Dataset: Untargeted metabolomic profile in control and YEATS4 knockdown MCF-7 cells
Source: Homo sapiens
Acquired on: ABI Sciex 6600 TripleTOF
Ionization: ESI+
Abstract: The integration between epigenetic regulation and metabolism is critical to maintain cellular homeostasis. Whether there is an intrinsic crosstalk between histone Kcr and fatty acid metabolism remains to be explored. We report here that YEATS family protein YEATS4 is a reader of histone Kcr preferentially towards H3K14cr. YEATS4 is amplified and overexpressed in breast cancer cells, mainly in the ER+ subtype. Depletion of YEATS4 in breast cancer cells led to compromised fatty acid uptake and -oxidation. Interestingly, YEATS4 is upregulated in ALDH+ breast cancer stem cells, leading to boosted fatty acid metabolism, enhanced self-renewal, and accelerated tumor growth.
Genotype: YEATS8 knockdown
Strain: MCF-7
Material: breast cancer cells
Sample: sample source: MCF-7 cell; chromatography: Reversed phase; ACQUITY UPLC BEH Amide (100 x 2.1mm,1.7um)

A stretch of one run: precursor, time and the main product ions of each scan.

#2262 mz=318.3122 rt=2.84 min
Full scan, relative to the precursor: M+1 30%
44.0502 ... 11; 67.0548 ... 32; 69.0722 ... 11;
79.0567 ... 21; 81.0687 ... 21; 83.0905 ... 11;
86.1009 ... 32; 95.0884 ... 32; 97.0984 ... 11;
109.1043 ... 21; 111.1188 ... 11; 123.1194 ... 11;
132.0859 ... 21; 135.0909 ... 11; 139.9608 ... 11;
147.9543 ... 11; 148.0842 ... 11; 157.0632 ... 11;
159.0952 ... 21; 264.2762 ... 21; 282.2882 ... 100;
300.3044 ... 21

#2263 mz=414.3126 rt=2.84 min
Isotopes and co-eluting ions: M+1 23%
53.9653 ... 3; 81.0687 ... 3; 82.9433 ... 3;
84.0464 ... 16; 85.0349 ... 7; 97.1067 ... 3;
101.0754 ... 10; 102.0569 ... 10; 109.1058 ... 3;
124.0458 ... 3; 126.0038 ... 3; 129.0684 ... 3;
130.0522 ... 70; 133.0487 ... 3; 136.0645 ... 22;
147.0821 ... 100; 170.0553 ... 13; 187.0724 ... 10;
204.1069 ... 10; 211.2089 ... 19; 240.2389 ... 7;
268.2411 ... 7

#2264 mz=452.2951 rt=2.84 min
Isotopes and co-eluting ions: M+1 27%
44.0511 ... 4; 135.1219 ... 2; 237.2314 ... 2;
311.2719 ... 100

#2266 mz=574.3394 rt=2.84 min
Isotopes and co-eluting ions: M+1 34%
85.0802 ... 3; 86.0983 ... 5; 104.1101 ... 17;
123.1147 ... 3; 131.0864 ... 3; 182.0891 ... 5;
184.0839 ... 3; 203.1863 ... 3; 262.0602 ... 63;
264.0638 ... 10; 269.2318 ... 3; 311.2620 ... 5;
313.2786 ... 8; 321.1429 ... 3; 326.7557 ... 3;
358.2335 ... 5; 361.2936 ... 13; 402.6712 ... 3;
441.2676 ... 5; 457.2361 ... 3; 459.2668 ... 3;
574.3392 ... 100

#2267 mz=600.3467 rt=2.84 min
71.0768 ... 2; 81.0699 ... 2; 85.0984 ... 2;
86.1061 ... 2; 91.0525 ... 2; 104.1101 ... 9;
119.0830 ... 2; 131.0140 ... 2; 142.0284 ... 2;
169.9509 ... 2; 182.0834 ... 4; 184.9830 ... 2;
262.0624 ... 28; 313.2910 ... 6; 314.2793 ... 4;
339.3067 ... 6; 344.0867 ... 6; 362.1008 ... 25;
542.2714 ... 4; 574.3291 ... 13; 582.3085 ... 4;
600.3419 ... 100

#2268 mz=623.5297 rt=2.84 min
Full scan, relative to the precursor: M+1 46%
79.0567 ... 4; 81.0750 ... 6; 91.0578 ... 4;
93.0737 ... 4; 95.0871 ... 4; 105.0745 ... 4;
109.1043 ... 4; 117.0733 ... 6; 119.0891 ... 4;
131.0848 ... 6; 184.0858 ... 6; 201.1621 ... 4;
239.2510 ... 4; 262.0624 ... 4; 263.2422 ... 4;
313.2960 ... 4; 337.2828 ... 6; 339.3041 ... 6;
362.1008 ... 4; 600.3625 ... 15; 600.5312 ... 4;
623.5327 ... 100

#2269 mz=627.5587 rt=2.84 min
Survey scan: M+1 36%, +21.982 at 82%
67.0548 ... 11; 81.0699 ... 11; 83.0880 ... 6;
91.0511 ... 6; 95.0816 ... 6; 105.1120 ... 11;
119.0845 ... 11; 129.0732 ... 11; 133.1135 ... 6;
135.0909 ... 6; 143.0889 ... 6; 147.1144 ... 6;
159.1236 ... 11; 203.1863 ... 11; 234.1634 ... 11;
313.2786 ... 11; 339.2990 ... 11; 341.3211 ... 45;
363.1070 ... 17; 484.1006 ... 11; 623.5397 ... 100;
627.5538 ... 83

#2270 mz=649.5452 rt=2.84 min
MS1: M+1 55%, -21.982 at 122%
79.0542 ... 16; 81.0712 ... 8; 83.0918 ... 8;
91.0538 ... 8; 93.0724 ... 16; 109.1058 ... 16;
131.0896 ... 16; 133.1006 ... 16; 136.0694 ... 8;
145.1116 ... 8; 152.8420 ... 8; 159.1236 ... 16;
184.0839 ... 16; 293.2327 ... 16; 312.0261 ... 8;
339.2938 ... 8; 341.3134 ... 24; 373.9604 ... 8;
479.9044 ... 8; 627.3636 ... 16; 627.5467 ... 24;
649.5461 ... 100

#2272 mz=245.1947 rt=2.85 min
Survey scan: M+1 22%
44.0511 ... 6; 57.0380 ... 3; 69.0733 ... 3;
70.0274 ... 3; 73.0272 ... 3; 80.0558 ... 3;
81.0737 ... 3; 85.0828 ... 3; 86.0983 ... 100;
86.9637 ... 3; 87.9507 ... 3; 96.0102 ... 3;
113.0380 ... 43; 134.9129 ... 3; 142.0401 ... 6;
153.8060 ... 3; 156.8537 ... 3; 162.1408 ... 3;
166.1107 ... 3; 171.9482 ... 3; 172.9910 ... 3;
184.8990 ... 3

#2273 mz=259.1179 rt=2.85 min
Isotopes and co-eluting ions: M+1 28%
69.0313 ... 29; 73.9681 ... 29; 77.9584 ... 29;
86.0970 ... 100; 94.0770 ... 29; 95.0021 ... 29;
96.8673 ... 33; 98.1036 ... 29; 98.9741 ... 29;
99.9805 ... 29; 101.0217 ... 29; 113.0485 ... 33;
114.0669 ... 33; 139.9542 ... 29; 142.0719 ... 29;
142.9527 ... 29; 144.1465 ... 33; 144.8121 ... 29;
159.1023 ... 33; 169.0836 ... 67; 170.0645 ... 67;
246.0085 ... 33

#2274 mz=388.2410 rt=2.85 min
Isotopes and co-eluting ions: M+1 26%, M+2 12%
57.0730 ... 27; 71.0851 ... 18; 76.0445 ... 9;
81.0712 ... 9; 89.0587 ... 9; 97.0139 ... 9;
101.0669 ... 18; 111.0506 ... 18; 129.0589 ... 66;
136.0645 ... 18; 137.0499 ... 27; 175.1511 ... 18;
179.0524 ... 18; 193.1665 ... 18; 210.1930 ... 100;
225.1443 ... 18; 251.1601 ... 36; 268.1790 ... 73;
285.2261 ... 27; 354.1859 ... 27; 371.2233 ... 18;
388.2399 ... 36

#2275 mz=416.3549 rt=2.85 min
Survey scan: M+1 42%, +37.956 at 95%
60.0823 ... 22; 67.9925 ... 11; 71.0886 ... 11;
85.0310 ... 45; 101.0627 ... 22; 103.0360 ... 11;
105.0673 ... 11; 111.0432 ... 22; 129.0557 ... 22;
131.0558 ... 11; 133.0925 ... 11; 136.0662 ... 45;
144.1060 ... 11; 145.0490 ... 22; 149.0864 ... 11;
177.0497 ... 11; 210.1951 ... 33; 219.2204 ... 11;
237.1903 ... 11; 255.1672 ... 11; 265.8802 ... 11;
416.3502 ... 100

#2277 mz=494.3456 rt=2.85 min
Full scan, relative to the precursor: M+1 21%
86.0983 ... 3; 104.1101 ... 62; 184.0800 ... 100;
476.3336 ... 7; 494.3427 ... 37

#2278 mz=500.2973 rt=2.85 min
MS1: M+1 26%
86.0996 ... 5; 104.1087 ... 52; 184.0820 ... 100;
201.1701 ... 3; 258.1143 ... 4; 311.2645 ... 6;
359.2742 ... 12; 476.3336 ... 25; 494.3459 ... 90

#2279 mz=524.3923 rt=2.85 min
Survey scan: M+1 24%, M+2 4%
60.0801 ... 2; 86.0983 ... 4; 104.1101 ... 80;
105.1106 ... 4; 184.0800 ... 94; 185.0805 ... 4;
186.0857 ... 3; 258.1233 ... 2; 506.3795 ... 14;
524.3923 ... 100

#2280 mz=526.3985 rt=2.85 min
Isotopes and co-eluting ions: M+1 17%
44.0502 ... 4; 86.0970 ... 2; 104.1116 ... 47;
105.1106 ... 6; 106.1114 ... 2; 167.9852 ... 2;
184.0800 ... 57; 185.0824 ... 10; 186.0780 ... 9;
258.1233 ... 2; 341.3263 ... 2; 385.2853 ... 8;
465.2585 ... 4; 506.3827 ... 18; 508.3992 ... 5;
524.3955 ... 100; 526.3992 ... 53

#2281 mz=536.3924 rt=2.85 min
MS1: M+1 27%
44.0511 ... 6; 62.0580 ... 2; 73.0452 ... 2;
104.1101 ... 100; 125.0025 ... 4; 147.0667 ... 11;
184.0820 ... 93; 185.0767 ... 4; 186.0895 ... 4;
221.0908 ... 4; 258.1210 ... 4; 281.0570 ... 29;
299.0709 ... 4; 326.9793 ... 6; 341.0330 ... 4;
385.2881 ... 6; 395.3640 ... 8; 415.0464 ... 12;
503.1305 ... 6; 518.3787 ... 21; 526.3992 ... 8;
536.3901 ... 79

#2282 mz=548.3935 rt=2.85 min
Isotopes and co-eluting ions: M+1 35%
56.0467 ... 4; 60.0812 ... 4; 86.0983 ... 13;
98.1078 ... 4; 104.1101 ... 70; 166.0763 ... 4;
184.0800 ... 100; 189.1328 ... 4; 235.1278 ... 4;
242.8293 ... 4; 258.1143 ... 4; 264.0455 ... 4;
266.1116 ... 9; 281.0570 ... 13; 284.1164 ... 13;
286.2262 ... 4; 334.0668 ... 4; 344.3292 ... 4;
345.6526 ... 4; 518.3563 ... 9; 530.3889 ... 17;
536.3869 ... 21

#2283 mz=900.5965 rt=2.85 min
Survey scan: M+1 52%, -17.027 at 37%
87.8848 ... 7; 104.1101 ... 21; 137.9860 ... 7;
184.0781 ... 7; 266.0956 ... 7; 276.7409 ... 7;
312.2819 ... 7; 352.7089 ... 7; 391.8926 ... 7;
489.2937 ... 7; 530.3889 ... 7; 548.3987 ... 35;
581.1052 ... 7; 601.5822 ... 7; 603.5519 ... 14;
607.4355 ... 6; 623.5256 ... 100; 623.8625 ... 7;
625.5557 ... 14; 640.5408 ... 7; 745.1538 ... 7;
883.5631 ... 7

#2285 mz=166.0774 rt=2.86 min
42.0348 ... 9; 43.0265 ... 3; 44.0502 ... 3;
55.0298 ... 9; 57.9427 ... 3; 67.0318 ... 3;
69.0488 ... 12; 79.0368 ... 3; 82.0320 ... 3;
84.0013 ... 6; 94.0416 ... 6; 96.0571 ... 12;
97.0458 ... 3; 107.0298 ... 9; 120.0851 ... 6;
121.0603 ... 6; 123.0711 ... 3; 124.0521 ... 75;
134.0508 ... 3; 148.0552 ... 3; 149.0538 ... 100;
151.0525 ... 3

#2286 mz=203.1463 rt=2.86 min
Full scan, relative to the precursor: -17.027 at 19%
44.0511 ... 16; 46.9362 ... 7; 47.0682 ... 7;
56.0468 ... 7; 69.0699 ... 8; 70.0591 ... 8;
74.0637 ... 16; 77.0392 ... 8; 86.0983 ... 23;
96.0584 ... 8; 104.0356 ... 8; 107.0298 ... 16;
124.0506 ... 8; 125.0198 ... 8; 130.0699 ... 31;
132.0488 ... 100; 140.0490 ... 8; 149.0504 ... 31;
157.0808 ... 16; 158.0688 ... 8; 166.0746 ... 16;
185.0557 ... 8

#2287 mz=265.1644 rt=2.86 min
55.0590 ... 15; 57.0560 ... 5; 69.0699 ... 5;
72.0827 ... 100; 77.8952 ... 5; 82.0192 ... 5;
101.0514 ... 5; 107.0531 ... 5; 114.0384 ... 10;
116.0174 ... 10; 120.0866 ... 31; 122.0846 ... 5;
136.0646 ... 34; 157.0738 ... 5; 162.0675 ... 10;
166.0909 ... 10; 167.0413 ... 5; 177.0647 ... 5;
178.0816 ... 10; 196.9705 ... 25; 223.9882 ... 33;
251.9984 ... 10

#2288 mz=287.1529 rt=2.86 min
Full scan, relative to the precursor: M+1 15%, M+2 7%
41.0385 ... 33; 61.0086 ... 33; 69.0734 ... 33;
72.0827 ... 67; 86.0983 ... 100; 104.0657 ... 33;
105.9566 ... 33; 112.0764 ... 33; 120.0481 ... 67;
142.0167 ... 33; 144.1905 ... 33; 146.0629 ... 33;
172.0294 ... 33; 207.0569 ... 29; 208.0652 ... 33;
208.9317 ... 29; 209.1125 ... 29; 210.0871 ... 29;
228.0193 ... 33; 242.1356 ... 33; 244.7625 ... 33;
280.9793 ... 33

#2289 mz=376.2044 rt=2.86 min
69.0710 ... 3; 70.0650 ... 2; 86.0970 ... 100;
98.0633 ... 2; 104.0542 ... 9; 146.0646 ... 15;
174.0685 ... 3; 203.1463 ... 9

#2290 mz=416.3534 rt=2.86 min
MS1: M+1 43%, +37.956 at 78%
60.0812 ... 40; 68.9718 ... 20; 71.0863 ... 60;
85.0310 ... 100; 86.0970 ... 100; 95.0912 ... 20;
103.0375 ... 20; 104.0542 ... 40; 105.1063 ... 20;
111.0418 ... 20; 114.9286 ... 20; 129.0605 ... 40;
136.0678 ... 40; 137.0697 ... 20; 143.0889 ... 20;
145.0592 ... 20; 174.0704 ... 40; 203.1383 ... 20;
219.2142 ... 20; 232.1056 ... 20; 251.1246 ... 20;
347.3872 ... 40

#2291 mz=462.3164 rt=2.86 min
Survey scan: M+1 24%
44.0530 ... 20; 73.0488 ... 20; 74.0625 ... 20;
74.9602 ... 20; 85.0310 ... 40; 126.0117 ... 20;
130.9706 ... 20; 136.0629 ... 20; 147.0804 ... 20;
155.0181 ... 20; 163.1876 ... 20; 214.9178 ... 20;
223.0616 ... 20; 282.2883 ... 20; 296.8755 ... 40;
314.0826 ... 20; 324.9774 ... 20; 328.0629 ... 20;
341.0305 ... 100; 416.3618 ... 60; 419.2660 ... 20;
429.1129 ... 20

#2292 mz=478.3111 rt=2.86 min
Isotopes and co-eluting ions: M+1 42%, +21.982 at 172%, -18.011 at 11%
44.0493 ... 11; 69.0675 ... 4; 81.0687 ... 4;
86.1009 ... 4; 93.0724 ... 4; 97.1081 ... 4;
101.0712 ... 4; 107.0851 ... 4; 109.0985 ... 4;
112.8991 ... 4; 115.0793 ... 4; 119.1413 ... 4;
123.1147 ... 4; 125.9849 ... 4; 133.1071 ... 4;
146.8436 ... 4; 163.0189 ... 4; 184.0858 ... 4;
192.9966 ... 4; 197.1559 ... 4; 337.2880 ... 100;
419.2747 ... 11

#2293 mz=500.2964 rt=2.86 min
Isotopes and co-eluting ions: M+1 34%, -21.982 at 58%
44.0530 ... 10; 45.9955 ... 5; 53.0228 ... 5;
55.0590 ... 10; 66.9088 ... 5; 79.0542 ... 10;
93.0751 ... 10; 95.0844 ... 10; 104.1073 ... 10;
107.0909 ... 10; 119.0876 ... 10; 129.0733 ... 10;
131.0913 ... 15; 156.8009 ... 10; 173.1408 ... 10;
183.1203 ... 10; 185.0844 ... 10; 328.2742 ... 10;
337.2906 ... 15; 359.2717 ... 100; 457.2452 ... 10;
478.3510 ... 10

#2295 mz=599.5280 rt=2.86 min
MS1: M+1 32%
71.0863 ... 14; 81.0750 ... 10; 91.0565 ... 14;
95.0898 ... 10; 97.0749 ... 5; 99.1140 ... 5;
105.0717 ... 5; 109.1014 ... 5; 133.0909 ... 5;
136.0580 ... 5; 145.1049 ... 5; 147.1435 ... 5;
151.1423 ... 5; 184.0801 ... 39; 203.1864 ... 10;
269.2433 ... 10; 313.2861 ... 100; 361.1040 ... 10;
367.2887 ... 10; 519.3808 ... 10; 537.3802 ... 10;
599.5193 ... 71

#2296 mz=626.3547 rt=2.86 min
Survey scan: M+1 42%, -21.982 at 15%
86.0983 ... 2; 95.0844 ... 5; 104.1116 ... 2;
109.1014 ... 2; 125.1078 ... 2; 148.0963 ... 2;
163.1553 ... 2; 166.0709 ... 2; 168.0910 ... 2;
175.1437 ... 2; 184.0820 ... 7; 201.1701 ... 2;
203.1844 ... 2; 234.1570 ... 7; 266.0957 ... 7;
313.2811 ... 5; 344.0868 ... 12; 361.0987 ... 5;
362.1062 ... 41; 599.3439 ... 5; 599.5193 ... 15;
626.3539 ... 100

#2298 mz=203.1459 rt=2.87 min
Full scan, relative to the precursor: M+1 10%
69.0687 ... 40; 74.0213 ... 20; 86.1035 ... 40;
106.0941 ... 20; 113.0351 ... 20; 119.9326 ... 20;
130.0699 ... 100; 132.0504 ... 100; 139.0529 ... 20;
141.0737 ... 17; 141.9665 ... 17; 143.0099 ... 17;
143.8363 ... 17; 144.0504 ... 17; 145.0659 ... 17;
145.9424 ... 17; 148.8994 ... 20; 154.1671 ... 20;
157.0844 ... 40; 158.0864 ... 20; 160.0183 ... 20;
174.1037 ... 20

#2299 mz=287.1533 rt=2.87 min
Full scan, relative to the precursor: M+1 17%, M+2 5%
56.0499 ... 10; 61.0173 ... 10; 62.9469 ... 10;
69.0757 ... 10; 80.0155 ... 10; 86.0957 ... 100;
98.0633 ... 20; 104.0528 ... 20; 124.0521 ... 10;
130.0699 ... 31; 138.0554 ... 10; 146.0714 ... 20;
162.0800 ... 10; 174.0648 ... 10; 184.1735 ... 10;
192.0217 ... 10; 198.0805 ... 10; 207.9841 ... 9;
225.0601 ... 10; 240.0734 ... 10; 247.7862 ... 10;
259.0839 ... 10

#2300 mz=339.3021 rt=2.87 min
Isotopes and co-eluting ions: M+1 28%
57.0359 ... 67; 67.0548 ... 67; 69.0722 ... 100;
71.0839 ... 33; 81.0712 ... 67; 83.0841 ... 67;
85.0582 ... 33; 86.0983 ... 33; 94.9638 ... 33;
95.0939 ... 33; 97.1053 ... 33; 103.0175 ... 33;
107.0880 ... 33; 121.1021 ... 33; 121.9961 ... 33;
123.1007 ... 33; 125.1015 ... 33; 136.0515 ... 33;
137.0680 ... 33; 145.9322 ... 33; 217.7849 ... 67;
256.9799 ... 67

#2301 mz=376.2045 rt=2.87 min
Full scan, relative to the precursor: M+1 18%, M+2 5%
56.0520 ... 3; 69.0699 ... 4; 86.0983 ... 100;
98.0619 ... 6; 104.0542 ... 11; 146.0663 ... 9;
174.0630 ... 6; 203.1463 ... 6

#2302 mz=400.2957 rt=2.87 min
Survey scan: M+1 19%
69.0699 ... 6; 71.0863 ... 3; 74.0250 ... 6;
80.0294 ... 3; 81.0649 ... 3; 85.1049 ... 3;
86.0983 ... 58; 87.0647 ... 6; 88.0470 ... 6;
95.0885 ... 6; 98.0647 ... 3; 104.0600 ... 6;
109.1029 ... 6; 133.0633 ... 100; 146.0748 ... 6;
173.0632 ... 12; 174.0667 ... 6; 190.0889 ... 6;
203.1423 ... 6; 211.2090 ... 17; 240.2390 ... 6;
283.1461 ... 6

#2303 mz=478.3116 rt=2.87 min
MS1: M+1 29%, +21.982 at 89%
44.0502 ... 9; 54.9266 ... 3; 62.0592 ... 6;
67.0548 ... 3; 69.0710 ... 6; 70.0309 ... 3;
81.0712 ... 3; 83.0867 ... 6; 86.0996 ... 6;
87.0463 ... 3; 95.0898 ... 6; 97.1012 ... 3;
107.0923 ... 3; 109.1014 ... 3; 123.1194 ... 3;
133.0649 ... 6; 137.1355 ... 6; 139.1142 ... 3;
216.0731 ... 6; 268.2412 ... 6; 337.2829 ... 100;
419.2660 ... 6

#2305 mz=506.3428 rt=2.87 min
44.0511 ... 6; 52.0277 ... 2; 59.9473 ... 2;
62.0603 ... 4; 98.9867 ... 4; 104.1102 ... 26;
109.1043 ... 4; 137.1487 ... 4; 155.0163 ... 4;
184.0820 ... 43; 216.0731 ... 4; 258.1098 ... 4;
273.2754 ... 4; 310.3280 ... 8; 340.2549 ... 4;
341.3212 ... 100; 365.3198 ... 14; 386.0914 ... 4;
405.2474 ... 4; 421.3030 ... 4; 464.3406 ... 11;
482.3367 ... 23

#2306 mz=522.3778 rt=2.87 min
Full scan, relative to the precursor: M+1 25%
86.0983 ... 3; 104.1102 ... 82; 184.0801 ... 100;
504.3671 ... 12; 522.3798 ... 89

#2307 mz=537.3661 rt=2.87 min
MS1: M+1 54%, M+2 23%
86.0996 ... 3; 104.1102 ... 27; 184.0801 ... 72;
339.3016 ... 4; 504.3640 ... 20; 522.3829 ... 100

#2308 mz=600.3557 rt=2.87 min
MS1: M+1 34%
86.0996 ... 4; 104.1087 ... 15; 133.0876 ... 2;
151.9763 ... 2; 182.0948 ... 6; 184.0706 ... 7;
184.9678 ... 2; 202.9861 ... 4; 204.1852 ... 2;
262.0602 ... 52; 266.1025 ... 2; 281.0547 ... 2;
303.0016 ... 2; 313.3010 ... 2; 314.2919 ... 2;
316.0733 ... 2; 339.3042 ... 6; 341.0201 ... 2;
344.0894 ... 6; 359.8713 ... 2; 362.0902 ... 15;
600.3593 ... 100

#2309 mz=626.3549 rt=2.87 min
83.0777 ... 5; 86.0996 ... 5; 129.1052 ... 5;
166.0782 ... 5; 202.0222 ... 5; 203.1824 ... 5;
234.1570 ... 10; 255.2122 ... 10; 262.0625 ... 10;
266.0980 ... 10; 276.2619 ... 5; 285.0055 ... 5;
288.0600 ... 5; 302.9771 ... 5; 335.8210 ... 5;
339.2939 ... 10; 340.3120 ... 10; 344.0842 ... 15;
362.1035 ... 49; 600.3524 ... 63; 600.5176 ... 10;
626.3505 ... 100

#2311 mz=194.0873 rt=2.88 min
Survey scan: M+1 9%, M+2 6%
65.0413 ... 2; 76.0409 ... 5; 91.0566 ... 100

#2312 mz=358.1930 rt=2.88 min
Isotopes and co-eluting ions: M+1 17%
65.0413 ... 40; 86.0970 ... 80; 91.0566 ... 100;
138.9701 ... 20; 147.0907 ... 20; 174.0631 ... 20;
197.1699 ... 20; 203.0804 ... 20; 219.0063 ... 20;
228.1086 ... 17; 230.0954 ... 17; 230.8998 ... 17;
232.8215 ... 17; 236.1204 ... 17; 236.7600 ... 17;
238.0961 ... 17; 255.2258 ... 20; 292.9996 ... 20;
298.7869 ... 20; 302.8575 ... 20; 341.1060 ... 40;
354.6969 ... 20

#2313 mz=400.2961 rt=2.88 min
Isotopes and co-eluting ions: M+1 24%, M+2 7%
44.0493 ... 4; 57.0741 ... 4; 67.0549 ... 9;
69.0676 ... 4; 71.0887 ... 9; 74.0262 ... 9;
85.1024 ... 9; 87.0582 ... 22; 88.0431 ... 9;
93.0725 ... 4; 95.0885 ... 13; 109.1147 ... 4;
111.0507 ... 9; 123.0852 ... 4; 133.0650 ... 100;
133.8850 ... 4; 137.1356 ... 4; 172.0719 ... 9;
173.0651 ... 9; 211.2173 ... 13; 240.2435 ... 18;
268.2414 ... 13

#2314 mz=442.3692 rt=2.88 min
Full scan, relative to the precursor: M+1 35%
83.0791 ... 9; 85.0311 ... 28; 117.0841 ... 9;
133.0683 ... 9; 136.0614 ... 19; 145.0593 ... 19;
157.0528 ... 9; 174.0167 ... 9; 211.2071 ... 9;
228.0555 ... 9; 239.0991 ... 9; 266.7795 ... 9;
270.2961 ... 9; 275.2866 ... 8; 277.9184 ... 8;
359.7729 ... 19; 365.2610 ... 9; 370.8771 ... 9;
394.1888 ... 9; 396.9616 ... 9; 400.3456 ... 9;
442.3640 ... 100

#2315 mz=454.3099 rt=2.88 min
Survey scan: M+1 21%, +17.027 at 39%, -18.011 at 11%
44.0502 ... 26; 57.0720 ... 3; 62.0614 ... 8;
71.0911 ... 5; 83.0906 ... 3; 95.0830 ... 3;
97.8936 ... 3; 100.8608 ... 3; 101.0613 ... 3;
123.1257 ... 3; 137.1340 ... 3; 143.8381 ... 3;
155.0199 ... 3; 184.0802 ... 5; 216.0650 ... 3;
239.2490 ... 5; 254.1336 ... 3; 257.2505 ... 3;
282.2932 ... 5; 311.2722 ... 3; 313.2789 ... 100;
442.3551 ... 5

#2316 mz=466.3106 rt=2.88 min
44.0512 ... 12; 62.0669 ... 4; 67.0572 ... 8;
69.0687 ... 4; 86.0984 ... 4; 104.1117 ... 8;
109.1000 ... 4; 111.0804 ... 4; 149.1380 ... 4;
184.0764 ... 100; 216.0671 ... 4; 218.9751 ... 4;
239.2425 ... 8; 251.2473 ... 12; 256.0977 ... 8;
257.2482 ... 4; 280.1133 ... 4; 282.2531 ... 4;
313.2863 ... 16; 325.2894 ... 75; 334.1776 ... 4;
369.3361 ... 4

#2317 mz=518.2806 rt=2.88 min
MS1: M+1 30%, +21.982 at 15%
86.1010 ... 7; 104.1117 ... 45; 136.0614 ... 20;
159.0652 ... 13; 179.9903 ... 7; 184.0840 ... 27;
200.0615 ... 7; 202.8341 ... 7; 213.1170 ... 7;
233.2634 ... 7; 305.9617 ... 7; 313.2863 ... 13;
325.2843 ... 20; 350.8799 ... 7; 373.6918 ... 6;
376.2526 ... 6; 381.3017 ... 7; 456.3535 ... 7;
457.2185 ... 100; 457.7325 ... 7; 459.2612 ... 68;
475.2336 ... 34

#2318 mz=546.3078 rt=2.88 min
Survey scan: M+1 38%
76.9369 ... 3; 86.0997 ... 10; 104.1117 ... 39;
182.0817 ... 3; 184.0840 ... 6; 184.9698 ... 3;
234.1163 ... 3; 240.0388 ... 3; 258.0739 ... 3;
262.0604 ... 100; 282.9099 ... 3; 285.2525 ... 6;
314.7831 ... 3; 342.1684 ... 3; 371.0910 ... 3;
378.8468 ... 3; 457.2275 ... 10; 459.2763 ... 6;
475.2183 ... 3; 518.3664 ... 6; 528.3232 ... 6;
546.3081 ... 65

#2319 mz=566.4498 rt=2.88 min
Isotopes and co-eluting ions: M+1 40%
43.0357 ... 4; 60.9570 ... 4; 62.0470 ... 4;
100.1296 ... 4; 104.1074 ... 4; 166.8217 ... 4;
184.0840 ... 9; 262.0582 ... 13; 276.1710 ... 4;
282.0288 ... 4; 285.2477 ... 4; 295.1203 ... 4;
343.2820 ... 4; 386.9288 ... 4; 409.2181 ... 4;
435.3424 ... 9; 453.3472 ... 4; 528.3006 ... 4;
546.3048 ... 22; 548.4420 ... 22; 564.6708 ... 4;
566.4556 ... 100

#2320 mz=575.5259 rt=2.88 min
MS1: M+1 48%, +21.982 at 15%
57.0731 ... 3; 67.0583 ... 3; 69.0757 ... 3;
81.0738 ... 10; 83.0868 ... 3; 95.0872 ... 6;
97.1026 ... 13; 104.1059 ... 13; 105.1092 ... 3;
107.0881 ... 6; 121.1037 ... 6; 149.1397 ... 6;
177.1658 ... 6; 184.0783 ... 13; 237.2295 ... 10;
262.0582 ... 21; 263.0601 ... 10; 265.2689 ... 6;
548.4716 ... 6; 557.3377 ... 6; 566.4455 ... 13;
575.5327 ... 100

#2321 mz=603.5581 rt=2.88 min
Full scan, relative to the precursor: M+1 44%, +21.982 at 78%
71.0887 ... 5; 83.0880 ... 5; 86.0970 ... 5;
95.0885 ... 9; 111.1248 ... 5; 123.1195 ... 9;
125.1472 ... 5; 135.1172 ... 9; 184.0802 ... 9;
197.2409 ... 5; 197.9462 ... 5; 239.9299 ... 5;
247.2469 ... 5; 262.0718 ... 5; 263.0601 ... 5;
263.2357 ... 5; 265.2529 ... 18; 313.2838 ... 5;
361.8846 ... 5; 575.3439 ... 18; 575.5327 ... 23;
603.5526 ... 100

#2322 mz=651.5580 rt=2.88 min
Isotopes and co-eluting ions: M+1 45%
69.0687 ... 4; 74.0795 ... 4; 95.0899 ... 4;
109.0971 ... 4; 111.1174 ... 4; 121.0975 ... 4;
131.0817 ... 4; 133.0780 ... 4; 135.9729 ... 4;
145.1100 ... 7; 171.1201 ... 4; 265.2575 ... 4;
267.2732 ... 4; 338.9861 ... 4; 339.3071 ... 4;
340.0427 ... 4; 341.3267 ... 4; 367.2647 ... 4;
373.1921 ... 4; 592.6300 ... 4; 603.5560 ... 15;
651.5613 ... 100

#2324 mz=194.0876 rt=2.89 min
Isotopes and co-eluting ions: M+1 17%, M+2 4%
76.0421 ... 11; 91.0579 ... 100

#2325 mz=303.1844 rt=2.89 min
65.0368 ... 6; 70.0710 ... 6; 74.0093 ... 6;
76.0421 ... 12; 80.9486 ... 6; 81.0713 ... 12;
85.0129 ... 6; 86.0123 ... 6; 88.0405 ... 6;
91.0566 ... 81; 93.0711 ... 6; 97.0126 ... 18;
105.0545 ... 6; 107.0866 ... 12; 135.1204 ... 12;
137.0451 ... 12; 145.1033 ... 12; 182.1575 ... 30;
197.1126 ... 12; 223.1205 ... 12; 240.1520 ... 100;
258.1597 ... 24

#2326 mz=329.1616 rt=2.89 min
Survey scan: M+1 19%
41.0412 ... 10; 91.0566 ... 10; 98.9854 ... 60;
103.0518 ... 10; 113.0351 ... 5; 119.0540 ... 10;
120.0851 ... 100; 121.0620 ... 5; 122.8296 ... 5;
136.0778 ... 68; 146.0240 ... 5; 147.0413 ... 5;
157.0757 ... 5; 165.0566 ... 10; 166.0946 ... 10;
176.9900 ... 5; 182.0836 ... 10; 197.0909 ... 5;
208.1728 ... 5; 237.1321 ... 10; 266.1646 ... 10;
284.1783 ... 10

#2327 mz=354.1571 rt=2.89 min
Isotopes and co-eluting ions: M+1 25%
59.0476 ... 8; 120.0805 ... 17; 130.0732 ... 34;
132.0860 ... 8; 134.0639 ... 8; 136.0761 ... 25;
150.0611 ... 100; 151.0250 ... 8; 152.0751 ... 64;
159.0900 ... 17; 163.0944 ... 17; 181.0950 ... 8;
207.0854 ... 17; 225.0898 ... 25; 249.1155 ... 17;
257.7173 ... 17; 267.1354 ... 17; 274.8507 ... 17;
275.1281 ... 17; 281.1516 ... 17; 292.1606 ... 17;
293.1415 ... 25

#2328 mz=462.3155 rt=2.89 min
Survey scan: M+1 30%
44.0512 ... 45; 99.0218 ... 9; 116.0932 ... 9;
152.0717 ... 18; 154.9884 ... 9; 181.0912 ... 9;
206.0532 ... 9; 218.0901 ... 9; 225.0876 ... 9;
264.2307 ... 9; 279.1404 ... 9; 281.0267 ... 9;
288.9291 ... 9; 308.3040 ... 9; 311.0466 ... 9;
341.0307 ... 100; 358.7154 ... 9; 378.3956 ... 9;
385.3188 ... 9; 389.8702 ... 9; 397.9170 ... 9;
412.4170 ... 9

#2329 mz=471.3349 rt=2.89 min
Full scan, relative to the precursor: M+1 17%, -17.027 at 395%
50.0489 ... 11; 56.0857 ... 11; 60.0824 ... 13;
86.0957 ... 25; 92.8570 ... 13; 104.1074 ... 76;
105.1107 ... 38; 106.1202 ... 25; 136.0630 ... 13;
184.0764 ... 100; 185.0769 ... 78; 186.0878 ... 76;
187.0860 ... 38; 212.8667 ... 13; 260.1257 ... 13;
278.8962 ... 13; 288.2487 ... 13; 336.9218 ... 25;
340.3641 ... 13; 412.9023 ... 25; 453.3293 ... 38;
471.3323 ... 83

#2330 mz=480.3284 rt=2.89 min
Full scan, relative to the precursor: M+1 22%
44.0502 ... 55; 62.0603 ... 9; 95.0885 ... 2;
155.0129 ... 3; 216.0733 ... 2; 265.2621 ... 3;
308.3015 ... 5; 339.3045 ... 100

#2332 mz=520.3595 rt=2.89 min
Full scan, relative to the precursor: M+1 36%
86.0984 ... 4; 104.1102 ... 91; 136.0663 ... 3;
184.0783 ... 100; 258.1213 ... 3; 337.2857 ... 3;
459.2251 ... 3; 492.3548 ... 4; 502.3559 ... 13;
510.3662 ... 20; 520.3649 ... 63

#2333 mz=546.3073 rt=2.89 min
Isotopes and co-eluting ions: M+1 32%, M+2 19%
86.0997 ... 8; 104.1088 ... 41; 117.0400 ... 4;
125.0073 ... 4; 131.8891 ... 4; 166.0638 ... 4;
182.0931 ... 4; 184.0821 ... 55; 184.9698 ... 8;
202.9742 ... 4; 226.8305 ... 4; 241.7904 ... 4;
244.0355 ... 4; 254.7366 ... 4; 262.0604 ... 100;
276.7248 ... 4; 285.2572 ... 17; 332.3586 ... 4;
502.3527 ... 21; 520.3553 ... 45; 528.2780 ... 8;
546.3015 ... 95

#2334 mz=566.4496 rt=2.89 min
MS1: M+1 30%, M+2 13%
96.9199 ... 3; 104.1102 ... 5; 114.0895 ... 3;
133.9956 ... 3; 137.1405 ... 3; 172.0313 ... 3;
184.0821 ... 5; 187.8634 ... 3; 191.2203 ... 3;
262.0604 ... 10; 265.2529 ... 3; 287.0855 ... 3;
310.1179 ... 5; 344.8930 ... 3; 371.7004 ... 3;
389.3321 ... 3; 399.2385 ... 3; 434.9906 ... 3;
435.3512 ... 3; 546.3212 ... 13; 548.4288 ... 24;
566.4489 ... 100
